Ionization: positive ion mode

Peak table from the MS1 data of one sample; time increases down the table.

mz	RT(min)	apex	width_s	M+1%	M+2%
589.498	16.15	3.0e1	14	-	-
485.318	16.15	2.6e1	6	-	-
594.558	16.16	8.0e1	37	-	-
632.569	16.16	6.7e1	27	-	-
674.601	16.16	3.7e1	5	-	-
103.964	16.16	1.8e1	7	-	-
601.217	16.16	1.6e1	5	-	-
620.575	16.17	7.9e1	4	40	-
664.618	16.17	4.9e1	3	-	-
602.519	16.17	4.7e1	5	-	-
526.491	16.17	4.4e1	4	-	-
615.360	16.17	4.1e1	2	-	-
652.623	16.17	3.7e1	6	-	-
140.996	16.17	3.1e1	11	-	-
284.170	16.17	2.3e1	3	-	-
572.472	16.17	2.2e1	5	-	-
494.449	16.17	2.0e1	3	-	-
507.453	16.17	1.8e1	3	-	-
144.986	16.18	6.7e1	15	-	-
617.386	16.18	6.2e1	8	-	-
358.294	16.18	4.5e1	3	-	-
672.605	16.18	3.8e1	6	-	-
666.641	16.18	3.4e1	5	-	-
616.371	16.18	3.3e1	4	-	-
549.485	16.18	3.1e1	9	-	-
427.288	16.18	2.2e1	5	-	-
555.534	16.18	2.2e1	4	-	-
470.448	16.18	1.8e1	5	-	-
622.585	16.18	7.4e1	11	-	-
538.500	16.18	6.6e1	11	-	-
548.475	16.18	4.9e1	4	-	-
635.574	16.18	3.4e1	3	-	-
532.453	16.18	2.8e1	7	-	-
397.275	16.18	2.3e1	8	-	-
648.595	16.19	6.1e1	13	-	-
546.468	16.19	3.3e1	5	-	-
688.625	16.19	3.1e1	7	-	-
617.539	16.19	2.9e1	5	-	-
381.227	16.19	2.3e1	5	-	-
182.189	16.19	2.1e1	6	-	-
621.395	16.19	1.9e1	3	-	-
620.563	16.20	7.5e1	9	-	-
413.247	16.20	3.7e1	4	-	-
642.553	16.20	3.5e1	5	-	-
427.279	16.20	3.0e1	5	-	-
706.663	16.20	2.3e1	3	-	-
562.822	16.20	2.1e1	4	-	-
521.450	16.20	1.8e1	6	-	-
646.586	16.21	5.5e1	16	-	-
534.474	16.21	5.2e1	3	-	-
143.962	16.21	4.1e1	6	-	-
562.331	16.21	3.3e1	5	-	-
560.485	16.21	3.3e1	5	-	-
679.633	16.21	2.4e1	5	-	-
540.512	16.22	4.8e1	10	-	-
512.492	16.22	3.8e1	4	-	-
591.529	16.22	3.8e1	6	-	-
692.637	16.22	3.5e1	4	-	-
553.514	16.22	3.1e1	5	-	-
575.496	16.22	3.0e1	14	-	-
610.589	16.23	5.4e1	5	-	-
638.610	16.23	4.9e1	7	-	-
540.317	16.23	4.3e1	4	-	-
714.628	16.23	2.1e1	4	-	-
620.574	16.24	7.1e1	8	-	-
674.608	16.24	3.6e1	5	-	-
678.640	16.24	3.5e1	5	-	-
633.572	16.24	3.3e1	14	-	-
661.605	16.24	3.1e1	3	-	-
229.131	16.24	2.6e1	8	-	-
684.593	16.24	2.4e1	6	-	-
568.541	16.24	6.7e1	23	-	-
581.542	16.24	4.7e1	27	-	-
598.496	16.24	2.4e1	6	-	-
102.134	16.24	1.9e1	13	-	-
635.590	16.25	3.7e1	6	-	-
609.573	16.25	3.5e1	6	-	-
596.568	16.26	6.5e1	13	41	-
622.575	16.26	5.7e1	4	-	-
550.498	16.26	5.6e1	9	-	-
652.612	16.26	4.3e1	5	-	-
518.312	16.26	3.7e1	4	-	-
579.531	16.26	3.4e1	5	-	-
560.475	16.26	3.4e1	4	-	-
519.422	16.26	2.1e1	4	-	-
613.508	16.26	2.0e1	3	-	-
674.595	16.27	4.5e1	5	-	-
184.985	16.27	4.4e1	9	-	-
146.982	16.27	3.4e1	15	-	-
689.619	16.27	2.3e1	5	-	-
608.564	16.28	7.8e1	9	-	-
636.589	16.28	6.1e1	3	-	-
676.618	16.28	4.7e1	11	-	-
605.542	16.28	4.1e1	8	-	-
510.471	16.28	3.8e1	10	-	-
600.511	16.28	3.7e1	6	-	-
625.594	16.28	3.3e1	4	-	-
642.541	16.28	2.9e1	6	-	-
419.300	16.28	1.7e1	4	-	-
186.977	16.29	1.8e1	11	-	-
658.579	16.29	4.4e1	8	-	-
182.189	16.29	2.4e1	3	-	-
103.962	16.29	2.1e1	5	-	-
487.339	16.29	1.9e1	6	-	-
662.609	16.30	5.9e1	8	-	-
596.576	16.30	5.8e1	6	-	-
606.245	16.30	5.3e1	3	-	-
548.482	16.30	4.7e1	7	-	-
603.512	16.30	3.1e1	4	-	-
413.253	16.30	3.1e1	4	-	-
631.569	16.30	2.1e1	7	-	-
484.456	16.30	2.0e1	5	-	-
730.665	16.30	1.8e1	8	-	-
136.029	16.30	1.5e1	5	-	-
619.545	16.31	3.3e1	5	-	-
556.537	16.31	3.2e1	4	-	-
614.512	16.31	3.1e1	6	-	-
158.967	16.31	2.2e1	5	-	-
513.501	16.31	1.6e1	4	-	-
650.613	16.32	5.2e1	4	-	-
664.624	16.32	4.8e1	14	-	-
630.554	16.32	4.6e1	15	-	-
677.629	16.32	3.3e1	7	-	-
621.576	16.32	3.0e1	4	-	-
590.525	16.33	6.5e1	15	-	-
129.990	16.33	2.8e1	7	-	-
647.584	16.33	2.8e1	11	-	-
524.488	16.34	4.8e1	20	-	-
565.515	16.34	4.1e1	4	-	-
443.308	16.34	1.6e1	4	-	-
634.577	16.35	7.0e1	14	-	-
676.634	16.35	4.1e1	10	-	-
526.497	16.35	3.4e1	2	-	-
485.337	16.35	3.1e1	4	-	-
553.508	16.35	2.6e1	4	-	-
927.189	16.35	1.5e1	6	-	-
660.593	16.35	5.4e1	23	-	-
551.502	16.35	3.8e1	13	-	-
628.545	16.35	3.2e1	6	-	-
593.547	16.35	3.1e1	4	-	-
539.504	16.35	2.8e1	13	-	-
578.525	16.36	6.6e1	3	-	-
562.495	16.36	5.6e1	14	-	-
636.600	16.36	5.3e1	5	-	-
554.531	16.36	5.1e1	5	-	-
600.502	16.36	2.8e1	3	-	-
471.306	16.36	2.5e1	6	-	-
223.987	16.36	1.5e1	2	-	-
649.611	16.37	2.8e1	7	-	-
523.464	16.37	2.0e1	5	-	-
602.529	16.38	4.3e1	12	-	-
534.476	16.38	3.7e1	8	-	-
560.488	16.38	3.0e1	6	-	-
621.403	16.38	3.0e1	6	-	-
143.964	16.38	2.8e1	8	-	-
537.486	16.38	2.8e1	5	-	-
645.574	16.38	2.4e1	5	-	-
129.994	16.38	2.2e1	3	-	-
494.455	16.38	1.9e1	4	-	-
730.659	16.38	1.5e1	4	-	-
580.536	16.39	7.7e1	5	-	-
638.607	16.39	4.5e1	7	-	-
662.602	16.39	4.5e1	9	-	-
704.656	16.39	2.7e1	11	-	-
572.466	16.39	2.4e1	3	-	-
532.436	16.39	2.0e1	4	-	-
544.431	16.39	1.9e1	4	-	-
838.507	16.39	1.7e1	4	-	-
681.644	16.39	1.6e1	3	-	-
610.591	16.40	5.0e1	6	-	-
540.514	16.40	4.9e1	5	-	-
595.555	16.40	4.3e1	20	-	-
512.487	16.40	3.5e1	7	-	-
635.593	16.40	3.5e1	7	-	-
601.495	16.40	2.7e1	6	-	-
103.962	16.40	2.6e1	10	-	-
141.965	16.40	2.3e1	4	-	-
427.272	16.40	2.2e1	4	-	-
625.605	16.40	1.9e1	5	-	-
186.148	16.40	1.5e1	4	-	-
564.510	16.40	6.8e1	16	-	-
582.548	16.40	5.7e1	8	-	-
692.643	16.40	3.3e1	8	-	-
541.511	16.40	2.5e1	5	-	-
639.183	16.40	1.5e1	4	-	-
592.542	16.41	7.8e1	11	-	-
538.503	16.41	6.4e1	8	-	-
648.593	16.41	5.8e1	5	-	-
602.517	16.41	5.1e1	4	-	-
569.545	16.41	3.8e1	11	-	-
609.576	16.41	3.5e1	7	-	-
615.108	16.41	3.4e1	11	-	-
510.464	16.41	3.4e1	6	45	-
496.463	16.41	2.9e1	4	-	-
625.142	16.41	2.2e1	5	-	-
659.591	16.41	2.0e1	6	-	-
243.875	16.41	1.6e1	7	-	-
576.513	16.42	6.2e1	20	-	-
646.586	16.42	6.0e1	6	-	-
652.619	16.42	4.3e1	9	-	-
574.503	16.42	4.2e1	9	-	-
215.119	16.42	2.4e1	7	-	-
229.134	16.43	3.0e1	2	-	-
645.562	16.43	2.7e1	7	-	-
665.626	16.43	2.4e1	5	-	-
584.570	16.43	2.1e1	6	-	-
700.603	16.43	2.1e1	4	-	-
594.553	16.44	8.1e1	5	-	-
650.603	16.44	5.8e1	8	-	-
579.524	16.44	4.4e1	12	-	-
624.164	16.44	3.9e1	3	-	-
567.531	16.44	3.7e1	7	-	-
525.475	16.44	3.1e1	10	-	-
471.301	16.44	2.4e1	4	-	-
578.526	16.45	6.9e1	9	-	-
593.541	16.45	4.2e1	6	-	-
526.503	16.45	4.1e1	23	-	-
548.484	16.45	3.7e1	7	-	-
614.523	16.45	3.5e1	4	-	-
535.467	16.45	2.5e1	4	-	-
626.151	16.45	2.1e1	5	-	-
495.433	16.45	1.7e1	6	-	-
136.027	16.45	1.6e1	5	-	-
749.474	16.46	4.3e1	3	-	-
658.571	16.46	3.9e1	16	-	-
546.459	16.46	2.9e1	6	-	-
129.987	16.46	2.0e1	4	-	-
749.484	16.46	4.6e1	4	-	-
613.157	16.46	3.6e1	7	-	-
625.166	16.46	3.1e1	7	-	-
584.562	16.46	2.5e1	5	-	-
566.524	16.47	7.3e1	13	-	-
620.572	16.47	6.6e1	13	-	-
808.488	16.47	4.8e1	3	-	-
610.579	16.47	4.2e1	4	-	-
678.640	16.47	2.9e1	8	-	-
649.594	16.48	3.0e1	8	-	-
563.489	16.48	2.7e1	6	-	-
690.666	16.48	2.2e1	4	-	-
557.551	16.48	1.6e1	4	-	-
511.471	16.48	1.6e1	4	-	-
705.460	16.49	5.1e1	5	-	-
628.531	16.49	2.9e1	3	-	-
542.517	16.49	1.9e1	5	-	-
544.441	16.49	1.9e1	4	-	-
614.149	16.49	1.8e1	5	-	-
620.562	16.50	6.8e1	5	-	-
413.243	16.50	4.1e1	8	-	-
537.477	16.50	3.2e1	4	-	-
623.588	16.50	3.0e1	5	-	-
677.629	16.50	2.3e1	5	-	-
689.614	16.50	2.2e1	5	-	-
383.254	16.50	1.9e1	5	-	-
184.982	16.50	1.8e1	6	-	-
507.411	16.50	1.6e1	5	-	-
632.562	16.51	5.8e1	8	-	-
656.552	16.51	4.6e1	7	-	-
674.611	16.51	4.2e1	13	-	-
663.616	16.51	2.6e1	6	-	-
471.310	16.51	2.6e1	4	-	-
487.341	16.51	1.7e1	2	-	-
521.444	16.51	1.6e1	2	-	-
554.523	16.51	5.5e1	10	-	-
510.475	16.51	3.3e1	6	-	-
146.982	16.51	3.1e1	5	-	-
229.137	16.51	2.9e1	7	-	-
654.565	16.51	2.8e1	7	-	-
937.527	16.51	2.5e1	4	-	-
698.591	16.51	1.9e1	4	-	-
728.639	16.51	1.8e1	10	-	-
562.496	16.52	5.1e1	11	-	-
616.536	16.52	4.8e1	9	-	-
637.603	16.52	3.3e1	5	-	-
538.500	16.53	5.2e1	4	-	-
642.538	16.53	3.4e1	8	-	-
555.541	16.53	2.4e1	3	-	-
603.372	16.53	1.5e1	3	-	-
594.558	16.54	7.1e1	3	-	-
592.539	16.54	6.7e1	3	-	-
630.543	16.54	4.8e1	6	-	-
226.947	16.54	4.2e1	12	-	-
644.557	16.54	3.5e1	4	-	-
675.612	16.54	1.9e1	5	-	-
710.602	16.54	1.8e1	5	-	-
144.985	16.55	6.5e1	19	-	-
550.500	16.55	6.1e1	13	-	-
265.961	16.55	4.2e1	4	-	-
605.550	16.55	2.8e1	9	-	-
575.490	16.55	2.6e1	7	-	-
686.615	16.55	2.4e1	11	-	-
615.508	16.55	2.1e1	3	-	-
625.497	16.55	1.7e1	5	-	-
170.098	16.55	1.5e1	6	-	-
636.603	16.56	5.6e1	11	-	-
522.467	16.56	3.7e1	7	-	-
560.472	16.56	2.6e1	6	-	-
532.454	16.56	2.2e1	6	-	-
665.607	16.56	2.0e1	4	-	-
681.650	16.56	1.8e1	5	-	-
550.496	16.57	5.8e1	10	-	-
622.581	16.57	5.8e1	7	-	-
662.614	16.57	4.8e1	6	-	-
651.628	16.57	2.7e1	5	-	-
661.599	16.57	2.5e1	8	-	-
573.472	16.57	1.7e1	4	-	-
566.528	16.57	6.9e1	8	-	-
610.580	16.57	4.7e1	11	-	-
638.618	16.57	4.5e1	7	-	-
633.575	16.57	3.8e1	8	-	-
672.586	16.57	3.5e1	4	-	-
540.516	16.57	3.4e1	8	-	-
555.528	16.57	2.5e1	13	-	-
273.160	16.58	3.8e1	16	-	-
549.466	16.58	3.4e1	3	-	-
496.451	16.58	2.2e1	5	-	-
515.339	16.58	1.8e1	5	-	-
592.544	16.59	7.4e1	17	-	-
565.518	16.59	4.4e1	8	-	-
642.550	16.59	3.0e1	6	-	-
544.448	16.59	1.8e1	6	-	-
487.339	16.59	1.6e1	4	-	-
541.526	16.59	1.6e1	4	-	-
604.545	16.60	6.1e1	6	-	-
622.589	16.60	5.9e1	6	-	-
554.536	16.60	4.8e1	4	-	-
567.537	16.60	2.7e1	6	-	-
650.603	16.61	4.7e1	4	-	-
660.591	16.61	4.6e1	7	-	-
602.523	16.61	3.8e1	6	-	-
534.461	16.61	3.5e1	3	-	-
443.311	16.61	1.9e1	2	-	-
558.483	16.61	1.8e1	4	-	-
632.573	16.62	5.5e1	14	-	-
265.955	16.62	4.4e1	6	-	-
662.605	16.62	3.9e1	9	-	-
548.477	16.62	3.6e1	11	-	-
507.333	16.62	2.9e1	4	-	-
571.452	16.62	2.5e1	4	-	-
611.137	16.62	2.0e1	4	-	-
523.467	16.62	2.0e1	5	-	-
506.445	16.62	1.7e1	6	-	-
564.508	16.62	6.1e1	7	-	-
540.508	16.62	4.5e1	5	-	-
546.467	16.62	2.4e1	3	-	-
182.187	16.62	2.2e1	5	-	-
112.024	16.62	1.8e1	4	-	-
521.438	16.62	1.7e1	4	-	-
545.450	16.62	1.6e1	6	-	-
397.295	16.63	2.0e1	4	-	-
103.965	16.63	1.8e1	8	-	-
568.533	16.64	5.0e1	4	-	-
427.273	16.64	2.5e1	4	-	-
520.451	16.64	2.3e1	8	-	-
487.327	16.64	1.5e1	3	-	-
167.035	16.65	5.8e1	4	-	-
436.330	16.65	3.8e1	5	-	-
586.488	16.65	2.4e1	5	-	-
583.570	16.66	2.3e1	4	-	-
692.635	16.66	2.0e1	4	-	-
666.642	16.67	2.9e1	6	-	-
485.328	16.67	2.1e1	7	-	-
716.650	16.67	2.0e1	7	-	-
569.549	16.67	1.7e1	5	-	-
596.571	16.68	5.1e1	10	-	-
783.509	16.68	5.1e1	4	-	-
553.511	16.68	3.5e1	13	-	-
675.605	16.68	2.4e1	6	-	-
568.542	16.69	4.8e1	6	-	-
621.578	16.69	3.1e1	4	-	-
102.090	16.69	2.7e1	4	-	-
718.661	16.69	2.1e1	5	-	-
606.553	16.70	6.7e1	8	-	-
226.950	16.70	4.4e1	9	-	-
630.553	16.70	4.1e1	4	-	-
273.160	16.70	3.9e1	5	-	-
574.507	16.70	3.3e1	6	-	-
645.559	16.70	2.5e1	3	-	-
443.309	16.70	2.1e1	5	-	-
498.476	16.70	2.0e1	7	-	-
471.306	16.70	2.0e1	6	-	-
693.650	16.70	2.0e1	4	-	-
578.520	16.71	6.3e1	9	-	-
604.532	16.71	5.9e1	16	-	-
565.502	16.71	2.8e1	3	-	-
182.188	16.71	2.4e1	4	-	-
508.462	16.71	2.2e1	7	-	-
696.597	16.71	2.2e1	5	-	-
586.498	16.71	2.0e1	3	-	-
731.673	16.71	1.5e1	3	-	-
265.953	16.72	5.8e1	6	-	-
672.591	16.72	3.2e1	7	-	-
522.461	16.72	3.0e1	4	-	-
553.518	16.72	2.7e1	3	-	-
651.618	16.72	2.4e1	4	-	-
646.575	16.73	4.1e1	4	-	-
304.968	16.73	2.5e1	7	-	-
700.627	16.73	2.3e1	4	-	-
712.627	16.73	1.8e1	5	-	-
636.594	16.73	5.6e1	11	-	-
540.518	16.73	3.8e1	3	-	-
